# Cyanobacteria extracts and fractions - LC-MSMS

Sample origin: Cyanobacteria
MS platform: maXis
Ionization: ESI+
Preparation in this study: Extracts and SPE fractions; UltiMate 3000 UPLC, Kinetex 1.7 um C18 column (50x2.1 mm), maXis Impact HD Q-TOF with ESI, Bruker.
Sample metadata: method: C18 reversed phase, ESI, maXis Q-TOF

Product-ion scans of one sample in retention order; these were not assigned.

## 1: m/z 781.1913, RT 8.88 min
164.8958;5 223.0433;5 224.0479;4 262.8701;3 280.2518;4
285.9990;4 299.0519;6 300.0547;5 355.0630;7 356.0616;7
357.0614;9 394.3564;3 594.3826;3 639.4412;4 709.6507;3
714.6359;4 719.5178;6 726.6439;3 736.6176;3 778.6949;39
779.5637;3 781.1929;100

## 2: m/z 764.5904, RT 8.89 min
184.8677;3 216.9023;3 357.0672;4 492.3188;3 593.3738;4
644.4120;3 679.4697;4 706.6343;100 707.6373;75 708.6382;14
719.5197;10 722.6119;4 724.6050;3 761.5547;34 762.0603;20
762.4732;3 762.5638;18 763.0659;9

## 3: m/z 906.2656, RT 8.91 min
149.0194;15 167.0340;17 221.0655;28 225.0229;22 239.0789;52
281.0389;15 284.9914;13 299.0503;58 300.0536;18 341.0049;19
355.0603;100 356.0619;53 357.0591;23 359.0200;71 361.0180;13
415.0270;22 429.0823;73 430.0816;43 431.0846;33 670.6147;14
706.6325;44 707.6410;16

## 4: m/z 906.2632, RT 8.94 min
167.0336;14 221.0663;24 225.0239;26 239.0779;40 240.0795;12
281.0369;17 284.9946;12 295.0874;13 299.0504;37 341.0086;17
355.0620;100 356.0613;26 357.0569;16 359.0191;74 361.0164;12
429.0820;84 430.0816;36 431.0809;18 670.6149;15 677.6224;13
706.6282;35 904.7216;14

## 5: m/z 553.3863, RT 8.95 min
184.8644;5 263.1837;5 267.9850;3 284.9987;4 299.0488;4
313.1688;100 314.1721;30 315.1718;5 355.0609;5 550.6264;25
551.3345;5 551.6340;11 553.3858;36

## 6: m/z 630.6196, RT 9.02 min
90.9428;6 142.9133;3 158.9398;5 190.8836;3 223.0439;5
225.0254;3 236.2211;8 237.2236;5 252.2525;10 262.2372;3
264.2534;100 265.2561;21 282.2664;16 283.2738;5 290.2675;3
299.0491;3 355.0593;6 371.0923;4 602.6187;3 627.4379;4
628.5991;3 630.6124;10

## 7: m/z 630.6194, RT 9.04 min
107.0558;4 142.9117;9 184.8692;3 223.0443;3 226.9322;8
236.2175;5 237.2234;3 252.2522;11 262.2387;9 264.2538;100
265.2555;28 280.2498;4 282.2656;18 283.2713;11 285.9973;5
290.2752;8 299.0511;4 355.0538;3 356.0608;3 561.3988;3
600.6078;3 630.6200;8

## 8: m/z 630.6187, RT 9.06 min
98.0712;3 142.9129;4 158.9413;3 223.0434;4 225.0237;3
236.2198;10 252.2522;20 262.2373;14 264.2541;100 265.2570;17
278.2708;3 282.2646;21 290.2641;5 291.2701;3 299.0461;4
355.0635;5 357.0672;5 371.0947;3 549.4565;3 569.3719;4
628.5654;3 630.6149;12

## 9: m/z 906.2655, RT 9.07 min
149.0224;12 207.0126;11 221.0664;28 225.0257;27 239.0793;54
240.0803;19 241.0757;13 281.0378;32 299.0496;58 355.0599;100
356.0615;28 357.0598;25 359.0194;57 360.0170;21 415.0276;11
429.0814;89 430.0847;23 431.0802;24 670.6176;39 671.6171;19
676.6254;17 706.6320;12

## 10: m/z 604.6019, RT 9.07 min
95.0518;9 107.9377;7 132.9611;6 142.9136;11 184.8690;6
236.2201;91 237.0642;14 237.2298;12 250.2386;7 252.2504;31
254.2332;16 264.2528;100 265.2605;14 282.2635;18 437.1826;5
557.3207;5 601.4692;8 602.5265;6 604.6072;7

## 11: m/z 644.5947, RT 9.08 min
236.2216;9 252.2540;10 262.2383;14 264.2536;100 265.2568;6
280.2481;3 282.2667;14 290.2741;9 612.6088;4 623.6140;3
630.6191;8 644.5957;28

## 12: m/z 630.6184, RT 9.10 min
142.9121;13 167.0334;5 184.8678;8 190.8796;6 226.9366;5
236.2154;7 252.2541;14 253.2631;6 254.2326;6 262.2357;17
264.2550;100 265.2582;30 282.2655;28 283.2636;6 284.9952;11
290.2717;12 299.0491;6 308.2845;6 355.0583;5 561.3907;5
627.4313;9 630.6169;5

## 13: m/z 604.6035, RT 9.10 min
95.0520;4 123.0893;4 142.9097;7 184.8667;4 224.2280;4
236.2206;99 237.0657;8 237.2223;13 252.2545;10 254.2325;10
255.2430;5 264.2540;100 265.2562;17 282.2717;11 283.2719;8
340.3434;5 437.2012;4 561.3829;4 601.4594;4 601.5292;4
602.4955;4 602.5262;6

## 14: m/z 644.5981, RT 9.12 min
236.2209;12 250.2360;4 252.2531;11 262.2372;31 263.2392;5
264.2542;100 265.2562;11 280.2493;3 282.2659;17 290.2719;13
308.2843;4 600.6063;3 612.6067;3 623.6208;3 630.6217;8
631.6204;2 644.5974;52

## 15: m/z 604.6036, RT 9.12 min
83.0527;5 93.0372;5 168.9606;4 200.9344;5 208.1803;5
224.2179;9 236.2194;85 237.2223;10 239.0612;5 250.2387;7
252.2512;11 254.2329;12 264.2546;100 265.2585;19 266.2598;4
282.2628;19 283.2692;4 437.1901;5 585.5175;4 601.5189;8
602.5342;6 604.6046;11

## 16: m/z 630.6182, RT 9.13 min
73.0121;7 125.9073;5 142.9127;12 158.9413;11 225.0253;6
236.2227;16 252.2466;5 262.2382;31 263.2489;11 264.2547;100
265.2575;23 278.2711;17 282.2549;11 284.9932;8 290.2694;23
299.0549;8 300.0508;10 308.2838;5 355.0603;15 503.2701;5
628.4554;7 630.6143;13

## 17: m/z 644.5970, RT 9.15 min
109.0744;3 135.0900;4 233.2047;3 236.2203;13 250.2398;11
252.2549;12 262.2381;60 263.2454;9 264.2533;100 265.2614;8
266.2727;3 280.2495;7 282.2630;18 290.2700;43 308.2812;8
368.3813;3 612.6143;4 623.6146;7 628.5973;4 630.6169;13
631.6256;3 644.5941;94

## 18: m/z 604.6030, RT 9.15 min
93.0392;5 142.9138;13 184.8745;5 196.9197;4 208.1847;6
224.2173;6 226.9306;4 236.2196;96 237.0626;6 237.2225;17
238.2253;7 250.2383;6 252.2518;11 254.2339;24 264.2537;100
265.2594;22 282.2649;22 283.2730;5 352.7916;5 590.5359;4
601.5330;6 604.6089;6

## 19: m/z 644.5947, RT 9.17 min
135.0902;3 142.9112;3 236.2191;11 250.2380;3 252.2526;9
262.2386;82 263.2397;9 264.2536;43 265.2559;5 278.2696;5
280.2501;13 282.2653;10 290.2702;51 291.2728;4 308.2802;6
318.3104;3 340.3475;3 600.6063;2 612.6002;3 630.6207;20
631.6279;3 644.5950;100

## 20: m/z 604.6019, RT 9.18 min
142.9157;5 184.8667;5 224.2190;8 225.2204;4 236.2203;100
237.0631;10 237.2248;13 250.2317;4 252.2526;7 254.2366;10
255.2344;5 264.2531;94 265.2564;21 282.2650;11 283.2690;3
284.8034;3 341.3536;4 354.3609;4 601.5434;6 602.3577;4
604.6071;8

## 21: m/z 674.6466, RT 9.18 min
252.2519;11 262.2403;8 263.2424;3 264.2542;100 265.2564;19
280.2481;4 282.2651;17 283.2695;3 284.2706;2 290.2709;6
308.2782;2 615.5745;7 616.5892;2 638.6227;3 656.6328;12
657.6390;5 671.6130;17 672.6142;7

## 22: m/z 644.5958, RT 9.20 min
133.0707;4 142.9116;6 219.1883;3 236.2183;11 250.2355;9
262.2376;100 263.2396;5 264.2533;32 265.2579;5 278.2724;9
280.2485;26 282.2632;5 290.2716;61 291.2742;8 308.2806;12
368.3809;4 612.6069;4 623.6199;4 630.6167;14 631.6223;4
642.4707;3 644.5962;98

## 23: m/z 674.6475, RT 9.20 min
121.0725;3 142.9126;4 250.2382;2 252.2535;11 253.2606;2
262.2377;16 263.2437;3 264.2540;100 265.2581;23 280.2504;4
282.2657;21 283.2705;6 290.2728;5 615.5861;8 616.5795;3
626.6208;2 638.6275;6 656.6371;10 657.6431;4 658.6360;2
671.6157;21 672.6208;8

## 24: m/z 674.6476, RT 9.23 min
142.9118;7 164.8937;2 252.2544;8 253.2554;5 262.2394;22
263.2410;7 264.2540;100 265.2575;20 266.2639;3 280.2500;4
281.2492;4 282.2645;11 283.2701;5 290.2743;5 339.1784;2
615.5822;7 616.5889;3 638.6234;6 656.6334;15 657.6433;5
671.6129;27 672.6149;9

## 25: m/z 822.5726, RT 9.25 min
117.0632;13 186.0994;6 250.2392;5 389.2461;6 438.2809;8
467.3020;8 483.4069;4 495.8234;4 496.3221;4 496.8282;5
525.3359;5 639.3978;4 683.6200;4 697.6336;7 751.6641;8
752.6725;6 765.7071;5 795.5510;4 796.5549;4 818.7009;5
819.6146;6 822.5695;100

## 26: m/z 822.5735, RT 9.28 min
109.0738;4 157.0991;4 175.1093;6 186.1026;5 194.9815;6
380.7338;5 438.2879;4 496.3369;4 505.3260;4 525.3462;6
546.8769;4 583.4150;4 583.8926;4 641.4362;5 670.6182;5
683.6171;9 696.6393;6 750.6671;4 751.6620;6 795.5536;5
819.6278;6 822.5721;100

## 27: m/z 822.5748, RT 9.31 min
226.9322;8 233.1577;6 380.2337;12 389.2457;8 421.2564;7
447.2872;11 467.3034;14 525.3420;6 554.3737;6 615.5744;9
639.4091;8 670.4575;8 670.6100;14 682.6113;10 683.6218;9
685.6100;9 750.6585;7 819.5775;8 819.7220;8 820.5688;7
820.6128;7 822.5741;100

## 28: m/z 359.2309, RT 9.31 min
275.1373;6 357.1936;5 359.2304;100

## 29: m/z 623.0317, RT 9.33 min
208.1859;5 236.2209;19 237.0618;8 237.2241;4 264.2538;13
289.9300;6 331.9439;6 351.9507;5 373.9562;5 393.9642;13
413.9716;14 415.9644;8 455.9835;16 475.9887;15 477.9852;30
540.0040;73 541.0068;10 558.0157;25 604.6006;4 623.0323;100

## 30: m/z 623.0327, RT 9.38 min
236.2208;4 237.0636;9 264.2558;4 269.9212;5 289.9294;5
331.9413;7 351.9519;4 353.9482;4 393.9649;12 413.9713;8
415.9661;9 455.9827;14 457.9831;5 475.9905;15 477.9854;25
540.0026;74 541.0036;9 558.0134;18 623.0311;100

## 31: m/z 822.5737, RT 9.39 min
117.0627;5 164.8959;4 215.1279;4 302.1910;4 302.7024;4
389.2444;4 438.2852;7 448.3085;3 467.2976;6 525.3456;4
554.3620;3 561.3851;3 583.3853;4 612.9231;5 621.4183;5
670.6166;7 737.5179;3 751.6647;6 819.0897;3 819.6479;4
820.6805;3 822.5724;100

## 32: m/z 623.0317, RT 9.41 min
237.0620;13 289.9347;5 329.9500;4 331.9437;7 351.9509;7
373.9567;4 393.9635;17 395.9608;4 413.9732;12 415.9651;10
455.9828;12 457.9799;4 475.9910;16 477.9858;32 478.9823;4
540.0042;77 541.0078;11 558.0165;24 623.0315;100

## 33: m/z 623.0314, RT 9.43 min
237.0634;17 264.2508;4 274.9172;5 287.9335;4 289.9304;4
290.9119;4 331.9458;11 333.9390;5 349.9560;4 351.9520;14
393.9636;15 395.9571;4 413.9696;15 415.9645;14 455.9826;19
457.9795;7 475.9894;23 477.9854;39 540.0038;100 541.0057;8
558.0156;27 623.0327;99

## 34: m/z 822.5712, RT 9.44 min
99.0467;4 117.0655;5 186.1030;3 255.1447;3 343.2174;3
351.2153;4 409.2581;11 438.2843;4 467.3048;4 467.8119;4
468.3023;3 496.3224;4 496.8208;3 497.3296;3 505.3320;3
583.3945;3 603.4204;3 612.4116;4 670.6188;5 795.5468;3
796.5463;3 822.5709;100

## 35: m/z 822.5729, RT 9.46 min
157.0775;3 186.1017;7 321.1868;3 380.2372;5 409.2563;4
437.7822;3 438.2797;7 438.7821;4 467.3085;5 467.8079;5
496.3286;4 525.3467;5 554.3743;6 583.3804;3 612.4137;5
621.4221;4 737.5020;4 795.5547;4 819.6485;3 819.7151;3
820.5932;5 822.5690;100

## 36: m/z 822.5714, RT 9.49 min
117.0641;4 157.0786;5 175.1113;3 186.1015;5 233.1514;4
351.2208;3 409.2632;5 422.2784;3 496.3266;4 525.8588;3
554.8643;3 583.3934;4 587.5706;3 621.4134;3 728.5115;4
750.6664;3 751.6569;4 795.5523;4 819.1013;4 819.7162;3
820.7267;4 822.5685;100

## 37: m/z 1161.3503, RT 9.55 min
221.0681;8 237.0629;57 238.0621;10 239.0635;17 281.0386;10
284.9968;10 295.0914;8 299.0499;39 300.0480;8 355.0613;100
356.0600;37 357.0596;23 359.0195;23 360.0218;9 371.0937;39
372.0939;17 373.0835;11 429.0832;53 430.0829;13 431.0841;10
445.1154;23 503.1035;10

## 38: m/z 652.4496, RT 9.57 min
90.9424;3 142.9161;4 262.2366;8 263.2466;5 265.2586;5
364.3116;4 382.3220;12 383.3277;6 397.1544;18 398.1595;4
467.2264;30 468.2352;13 469.2388;4 537.3116;100 538.3120;31
539.3226;6 540.3165;5 607.3922;52 608.3939;18 636.6271;3
649.4430;5

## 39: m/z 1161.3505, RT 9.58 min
223.0467;11 237.0630;65 238.0655;9 239.0685;11 281.0376;12
299.0506;30 301.0504;8 341.0075;11 355.0598;100 356.0602;24
357.0586;20 359.0207;35 361.0181;8 371.0924;46 372.0908;12
373.0847;8 415.0331;10 429.0821;47 430.0872;22 431.0764;11
445.1169;17 503.1071;9

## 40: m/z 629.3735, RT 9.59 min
132.9597;1 142.9122;3 158.9381;2 160.9241;2 223.0496;1
226.9357;1 237.0577;1 285.0042;2 299.0453;2 300.0485;1
355.0615;3 356.0588;2 356.3095;4 474.3174;1 559.1250;1
585.5472;1 587.4388;1 608.5944;1 609.6040;1 627.4382;4
627.5247;1 629.3733;100

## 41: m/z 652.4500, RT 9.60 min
262.2343;3 263.2378;2 327.0683;4 382.3232;3 397.1489;12
398.1588;5 467.2315;34 468.2292;10 537.3105;100 538.3132;36
539.3210;5 607.3892;38 608.3953;19 609.3972;3 649.4431;3

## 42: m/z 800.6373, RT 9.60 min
360.2365;2 670.6348;2 732.6482;100 733.6542;51 734.6622;11
754.6390;2 797.6230;2

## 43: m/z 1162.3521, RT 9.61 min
149.0204;9 223.0472;12 237.0614;63 238.0625;8 239.0754;10
281.0375;11 299.0495;29 301.0457;9 341.0082;10 355.0611;100
356.0604;28 357.0565;23 359.0210;29 360.0187;8 371.0925;41
372.0936;17 373.0786;13 415.0298;8 429.0831;45 430.0857;14
431.0840;15 445.1149;12

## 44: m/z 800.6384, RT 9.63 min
142.9101;3 360.2432;2 732.6483;100 733.6552;48 734.6572;12
735.6555;3 754.6172;3 755.6354;3

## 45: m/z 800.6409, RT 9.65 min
663.4727;2 732.6516;100 733.6534;56 734.6580;16 735.6603;3

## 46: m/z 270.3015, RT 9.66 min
83.0520;5 97.0702;6 114.0968;6 186.2022;24 187.2038;5
226.2368;11 227.2411;10 230.1208;6 268.2480;5 270.3011;100

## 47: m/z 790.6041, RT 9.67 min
158.9434;4 237.0649;4 583.9110;3 621.3990;4 627.4523;3
658.6177;3 720.6619;12 721.6443;10 723.6602;3 732.6478;100
733.6521;50 734.6562;13 735.6654;4 787.4484;2 787.6167;3
788.5378;3

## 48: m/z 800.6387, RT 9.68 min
732.6511;100 733.6528;45 734.6555;14 735.6572;4 754.6335;4

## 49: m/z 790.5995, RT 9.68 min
117.0619;2 164.8979;3 545.2685;3 720.6511;11 721.6561;3
731.6782;3 732.6526;100 733.6505;37 734.6649;12

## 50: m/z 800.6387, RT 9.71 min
732.6516;100 733.6532;57 734.6543;12 735.6519;3 754.6320;3

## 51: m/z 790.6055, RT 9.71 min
80.9126;4 82.9106;4 90.9426;3 125.1043;5 415.7998;3
491.2934;3 707.9875;4 720.6484;16 721.6566;4 732.6505;100
733.6547;46 734.6487;10 787.0427;4 787.6195;4 787.6871;4
788.6641;4

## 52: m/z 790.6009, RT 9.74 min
164.8961;4 615.4375;3 702.7404;4 720.6526;17 721.6560;5
722.4822;4 724.5352;3 732.5614;5 732.6505;100 733.6533;68
734.6674;22 754.6321;4 787.6053;4 787.7197;4

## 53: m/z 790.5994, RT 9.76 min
82.9146;5 545.3091;4 720.6509;22 721.6490;9 732.6503;100
733.6530;64 734.6578;8 787.6406;4

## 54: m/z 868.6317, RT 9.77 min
518.2468;4 732.6529;100 733.6494;40 734.6526;10 735.6525;6
740.4872;3 865.5938;4 865.6854;4 866.6349;4

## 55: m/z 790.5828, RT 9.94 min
101.0413;2 164.8983;3 241.2414;3 286.9733;3 300.8823;2
306.7315;3 658.6077;4 720.5750;2 720.6518;100 721.6517;45
722.6478;12 723.6556;2 724.6207;3 732.6422;4 733.6569;6
742.6367;3 743.6359;3 787.4570;2 787.5610;3 787.6333;4
788.6301;4 790.5810;60

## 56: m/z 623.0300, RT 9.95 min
125.9632;5 167.9806;5 185.9249;4 216.9034;4 226.9341;5
267.9263;6 287.9374;5 291.9258;6 331.9409;12 393.9625;13
413.9701;9 415.9665;13 455.9834;11 475.9939;20 477.9848;18
478.9816;5 540.0047;73 541.0004;8 558.0197;21 559.0173;7
606.6257;5 623.0327;100

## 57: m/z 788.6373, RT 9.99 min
717.6494;4 718.6478;3 720.6501;100 721.6548;55 722.6577;15
723.6555;2 742.6342;3 743.6396;5 785.5870;2

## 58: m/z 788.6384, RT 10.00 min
717.6528;6 718.6519;3 720.6506;100 721.6540;50 722.6553;14
723.6446;3 742.6375;5 743.6352;2 785.5418;2

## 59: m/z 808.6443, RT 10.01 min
142.9143;2 232.8902;3 670.6081;16 671.6202;9 672.6329;5
720.6451;3 721.6654;3 740.6522;100 741.6580;55 742.6628;17
743.6703;2 744.6671;3 762.6226;2 805.5693;2 806.5854;3

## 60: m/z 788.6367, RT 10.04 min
717.6641;4 720.6490;100 721.6542;49 722.6580;10 742.6258;4
743.6294;3

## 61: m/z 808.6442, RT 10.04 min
226.9320;3 232.8944;2 670.6103;19 671.6176;10 672.6230;6
673.6287;6 720.6393;7 740.5529;2 740.6534;100 741.6578;58
742.6601;18 743.6679;4 762.6552;4

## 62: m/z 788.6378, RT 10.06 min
142.9131;2 717.6603;5 720.6495;100 721.6539;48 722.6570;12
742.6348;4

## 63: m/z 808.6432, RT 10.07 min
670.6080;14 671.6176;4 672.6265;9 673.6351;5 720.6450;5
721.6576;3 740.5724;2 740.6569;100 741.6592;49 742.6619;12
762.6287;3 763.6373;4 805.5488;2 806.5992;2
